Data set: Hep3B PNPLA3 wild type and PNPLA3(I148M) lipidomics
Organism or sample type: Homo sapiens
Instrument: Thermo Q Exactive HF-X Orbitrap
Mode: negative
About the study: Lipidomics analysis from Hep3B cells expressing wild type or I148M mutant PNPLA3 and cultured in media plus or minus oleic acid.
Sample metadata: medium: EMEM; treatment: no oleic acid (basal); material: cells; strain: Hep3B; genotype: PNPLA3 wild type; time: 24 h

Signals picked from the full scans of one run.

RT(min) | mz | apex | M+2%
1.63 | 353.2005 | 3.4e5 | 5
1.63 | 221.1544 | 5.2e4 | -
1.66 | 526.2575 | 4.4e4 | -
1.67 | 315.1967 | 1.4e5 | -
1.69 | 397.2265 | 1.8e5 | -
1.72 | 507.2727 | 4.4e4 | -
1.74 | 441.2527 | 9.9e4 | -
1.74 | 452.2785 | 6.0e4 | -
1.75 | 339.1999 | 1.8e5 | 6
1.75 | 424.2471 | 1.2e5 | -
1.75 | 391.2855 | 1.1e5 | -
1.75 | 331.1915 | 9.2e4 | -
1.75 | 557.2890 | 6.4e4 | -
1.77 | 293.1794 | 3.6e5 | 4
1.77 | 612.3308 | 5.9e4 | -
1.77 | 485.2790 | 4.9e4 | -
1.82 | 524.2783 | 2.1e5 | 6
1.85 | 250.1447 | 9.6e4 | -
1.86 | 588.3309 | 1.8e5 | 7
1.88 | 450.2626 | 2.4e5 | -
1.88 | 478.2939 | 5.5e4 | -
1.89 | 564.3306 | 1.2e5 | 7
1.93 | 552.2734 | 8.1e4 | -
1.96 | 476.2781 | 8.0e4 | -
2.01 | 407.1862 | 5.1e4 | -
2.04 | 528.2731 | 1.0e5 | -
2.05 | 483.2729 | 2.2e5 | 6
2.07 | 264.1606 | 1.3e5 | -
2.07 | 378.1534 | 3.9e4 | -
2.10 | 526.3149 | 1.9e5 | 6
2.10 | 317.2121 | 4.0e4 | -
2.10 | 614.3465 | 3.9e4 | -
2.11 | 438.2625 | 5.9e4 | -
2.13 | 337.2055 | 1.5e5 | -
2.24 | 552.3308 | 7.9e4 | -
2.27 | 464.2782 | 6.8e4 | -
2.30 | 590.3466 | 6.2e4 | -
2.35 | 381.2316 | 1.1e5 | -
2.41 | 699.3813 | 6.7e4 | -
2.44 | 473.2825 | 2.9e5 | 7
2.46 | 214.4397 | 5.6e4 | -
2.47 | 425.2579 | 6.6e4 | -
2.47 | 212.9645 | 3.7e4 | -
2.49 | 230.9557 | 3.9e4 | -
2.50 | 275.0763 | 9.8e4 | -
2.52 | 384.9353 | 1.1e5 | -
2.52 | 670.2888 | 7.4e4 | -
2.52 | 469.2841 | 4.5e4 | -
2.53 | 232.9863 | 2.4e5 | -
2.53 | 608.3571 | 9.0e4 | -
2.53 | 348.9540 | 5.2e4 | -
2.53 | 301.1000 | 4.4e4 | -
2.53 | 387.1029 | 4.1e4 | -
2.55 | 271.0159 | 2.2e5 | -
2.55 | 214.4363 | 1.4e5 | -
2.55 | 1035.6633 | 1.2e5 | -
2.55 | 544.0093 | 6.9e4 | -
2.55 | 536.6886 | 6.3e4 | -
2.55 | 256.9550 | 5.9e4 | -
2.55 | 738.2759 | 5.6e4 | -
2.55 | 407.1687 | 5.5e4 | -
2.55 | 264.9343 | 4.9e4 | -
2.55 | 806.2626 | 4.4e4 | -
2.56 | 299.9189 | 2.5e5 | -
2.56 | 676.3056 | 1.0e5 | -
2.56 | 540.5632 | 8.2e4 | -
2.56 | 376.0677 | 7.8e4 | -
2.56 | 540.1085 | 5.7e4 | -
2.56 | 744.2937 | 5.6e4 | -
2.56 | 207.0883 | 4.3e4 | -
2.58 | 486.9965 | 4.7e4 | -
2.58 | 302.8314 | 4.4e4 | -
2.58 | 227.9815 | 4.4e4 | -
2.58 | 367.9062 | 4.1e4 | -
2.59 | 947.6106 | 1.2e5 | -
2.59 | 588.2524 | 6.0e4 | -
2.59 | 548.9291 | 3.7e4 | -
2.61 | 520.2655 | 2.5e5 | -
2.61 | 255.2329 | 1.7e5 | -
2.61 | 582.2356 | 6.6e4 | -
2.61 | 656.2403 | 4.6e4 | -
2.62 | 321.2103 | 8.5e4 | -
2.62 | 515.2628 | 7.6e4 | -
2.62 | 212.9644 | 5.4e4 | -
2.62 | 368.9615 | 3.9e4 | -
2.64 | 441.2468 | 8.4e4 | -
2.64 | 297.0591 | 5.5e4 | -
2.64 | 311.2227 | 4.5e4 | -
2.65 | 566.3724 | 3.9e4 | -
2.68 | 242.9944 | 5.1e4 | -
2.68 | 301.1000 | 3.7e4 | -
2.70 | 641.3779 | 1.3e5 | -
2.70 | 639.3710 | 4.5e4 | -
2.70 | 709.3654 | 4.5e4 | -
2.72 | 506.3251 | 2.3e5 | -
2.72 | 491.2625 | 1.3e5 | -
2.72 | 512.3629 | 6.0e4 | -
2.72 | 359.0708 | 4.7e4 | -
2.73 | 214.4390 | 7.4e4 | -
2.73 | 634.3337 | 5.4e4 | -
2.73 | 262.0748 | 4.7e4 | -
2.73 | 288.2928 | 4.4e4 | -
2.73 | 280.0550 | 3.9e4 | -
2.74 | 638.3676 | 1.1e5 | -
2.74 | 553.3250 | 9.5e4 | -
2.76 | 484.3315 | 2.8e5 | -
2.78 | 546.2814 | 7.6e4 | -
2.78 | 492.2661 | 5.4e4 | -
2.79 | 550.3152 | 7.5e4 | -
2.82 | 423.2753 | 5.6e4 | -
2.86 | 728.4360 | 4.2e4 | -
2.92 | 339.2328 | 4.0e4 | -
2.92 | 576.3309 | 3.9e4 | -
3.00 | 524.3358 | 1.3e5 | -
3.06 | 666.3992 | 6.2e4 | -
3.08 | 599.3204 | 2.4e5 | 6
3.08 | 436.2833 | 1.2e5 | -
3.11 | 511.3041 | 1.1e5 | -
3.14 | 526.3515 | 1.3e5 | -
3.16 | 438.2990 | 6.0e4 | -
3.16 | 494.3252 | 5.5e4 | -
3.21 | 365.2367 | 4.1e4 | -
3.22 | 271.2279 | 1.1e5 | -
3.22 | 524.2997 | 4.2e4 | -
3.25 | 697.3576 | 4.0e4 | -
3.28 | 664.4197 | 7.9e4 | -
3.30 | 552.3675 | 4.0e4 | -
3.32 | 580.3621 | 5.2e4 | -
3.35 | 492.3097 | 5.4e4 | -
3.41 | 511.3041 | 6.7e4 | -
3.44 | 327.2329 | 2.2e5 | -
3.49 | 297.2434 | 5.4e4 | -
3.51 | 742.4520 | 4.4e4 | -
3.55 | 300.9747 | 4.0e4 | -
3.57 | 316.9476 | 8.7e4 | -
3.57 | 348.9540 | 6.6e4 | -
3.57 | 813.5976 | 5.2e4 | -
3.58 | 301.2172 | 1.4e5 | -
3.58 | 520.9099 | 4.6e4 | -
3.58 | 227.9815 | 4.3e4 | -
3.58 | 401.1426 | 4.0e4 | -
3.60 | 384.9352 | 3.4e5 | -
3.60 | 378.9183 | 8.9e4 | -
3.60 | 310.9309 | 8.8e4 | -
3.60 | 368.9614 | 7.8e4 | -
3.60 | 264.9343 | 7.2e4 | -
3.60 | 294.9503 | 4.5e4 | -
3.62 | 514.8929 | 4.7e4 | -
3.63 | 446.9056 | 6.0e4 | -
3.63 | 253.2172 | 4.6e4 | -
3.68 | 228.9054 | 4.3e4 | -
3.74 | 303.2329 | 9.1e4 | -
3.79 | 443.2628 | 6.0e4 | -
3.84 | 694.4303 | 3.1e5 | -
3.91 | 359.0708 | 4.9e4 | -
3.91 | 215.1285 | 3.9e4 | -
3.93 | 568.4026 | 8.9e4 | -
3.93 | 676.9083 | 4.5e4 | -
3.93 | 902.2816 | 4.2e4 | -
3.94 | 1091.7252 | 9.4e4 | -
3.94 | 568.6140 | 7.8e4 | -
3.94 | 401.0825 | 5.5e4 | -
3.94 | 840.3115 | 4.4e4 | -
3.94 | 745.6108 | 4.0e4 | -
3.96 | 299.9189 | 1.6e5 | -
3.96 | 704.3371 | 1.1e5 | -
3.96 | 772.3241 | 7.8e4 | -
3.96 | 568.6029 | 6.9e4 | -
3.96 | 594.3414 | 5.4e4 | -
3.96 | 834.2956 | 4.5e4 | -
3.96 | 329.2334 | 3.8e4 | -
3.97 | 214.4314 | 1.0e5 | -
3.97 | 698.3198 | 7.4e4 | -
3.97 | 674.9107 | 5.1e4 | -
3.97 | 203.0597 | 4.5e4 | -
3.97 | 256.9550 | 4.4e4 | -
3.99 | 212.9788 | 3.3e5 | -
3.99 | 469.2779 | 2.3e5 | -
3.99 | 572.3324 | 5.8e4 | -
3.99 | 766.3076 | 5.7e4 | -
3.99 | 387.1029 | 5.1e4 | -
3.99 | 344.9790 | 4.6e4 | -
3.99 | 302.8273 | 4.0e4 | -
3.99 | 285.2071 | 3.9e4 | -
4.00 | 283.2641 | 1.5e5 | -
4.00 | 1003.6736 | 1.3e5 | -
4.00 | 214.4349 | 1.1e5 | -
4.00 | 616.2844 | 9.9e4 | -
4.00 | 564.4329 | 4.9e4 | -
4.00 | 407.1685 | 4.7e4 | -
4.02 | 548.2970 | 3.5e5 | -
4.02 | 329.0325 | 1.4e5 | -
4.02 | 401.2905 | 1.2e5 | -
4.02 | 610.2668 | 7.2e4 | -
4.02 | 961.6256 | 6.5e4 | -
4.02 | 483.3926 | 6.3e4 | -
4.02 | 720.4459 | 5.8e4 | -
4.02 | 477.2560 | 5.8e4 | -
4.02 | 672.9138 | 5.4e4 | -
4.02 | 340.2033 | 4.0e4 | -
